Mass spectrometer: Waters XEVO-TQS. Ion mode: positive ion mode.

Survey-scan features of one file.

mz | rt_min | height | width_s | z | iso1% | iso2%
144.952 | 7.09 | 1.3e8 | 41 | - | - | -
144.888 | 7.09 | 1.3e8 | 204 | - | - | -
458.895 | 7.09 | 1.3e8 | 31 | - | - | -
458.959 | 7.09 | 1.3e8 | 33 | - | - | -
360.422 | 7.09 | 1.3e8 | 163 | - | - | -
359.398 | 7.09 | 1.3e8 | 163 | - | - | -
459.023 | 7.09 | 1.3e8 | 33 | - | - | -
459.087 | 7.09 | 1.3e8 | 33 | - | - | -
459.151 | 7.09 | 1.3e8 | 33 | - | - | -
459.215 | 7.09 | 1.3e8 | 33 | - | - | -
459.279 | 7.09 | 1.3e8 | 33 | - | - | -
459.343 | 7.09 | 1.3e8 | 33 | - | - | -
459.407 | 7.09 | 1.3e8 | 33 | - | - | -
459.471 | 7.09 | 1.3e8 | 33 | - | - | -
459.599 | 7.09 | 1.3e8 | 29 | - | - | -
459.727 | 7.09 | 1.2e8 | 20 | - | - | -
359.462 | 7.12 | 1.3e8 | 163 | - | - | -
459.535 | 7.12 | 1.3e8 | 33 | - | - | -
459.663 | 7.12 | 1.3e8 | 20 | - | - | -
458.830 | 7.15 | 1.3e8 | 22 | - | - | -
458.766 | 7.19 | 1.3e8 | 22 | - | - | -
361.383 | 7.22 | 1.3e8 | 163 | - | - | -
359.526 | 7.22 | 1.3e8 | 163 | - | - | -
589.885 | 7.26 | 1.3e8 | 8 | - | - | -
589.949 | 7.26 | 1.3e8 | 10 | - | - | -
590.013 | 7.26 | 1.3e8 | 10 | - | - | -
590.077 | 7.26 | 1.3e8 | 8 | - | - | -
590.141 | 7.26 | 1.3e8 | 10 | - | - | -
590.205 | 7.26 | 1.3e8 | 10 | - | - | -
590.269 | 7.26 | 1.3e8 | 10 | - | - | -
590.333 | 7.26 | 1.3e8 | 10 | - | - | -
590.397 | 7.26 | 1.3e8 | 10 | - | - | -
590.461 | 7.26 | 1.3e8 | 12 | - | - | -
590.525 | 7.26 | 1.3e8 | 10 | - | - | -
590.589 | 7.26 | 1.3e8 | 10 | - | - | -
590.653 | 7.26 | 1.3e8 | 10 | - | - | -
590.717 | 7.26 | 1.3e8 | 8 | - | - | -
633.995 | 7.26 | 1.3e8 | 8 | - | - | -
634.059 | 7.26 | 1.3e8 | 8 | - | - | -
634.123 | 7.26 | 1.3e8 | 8 | - | - | -
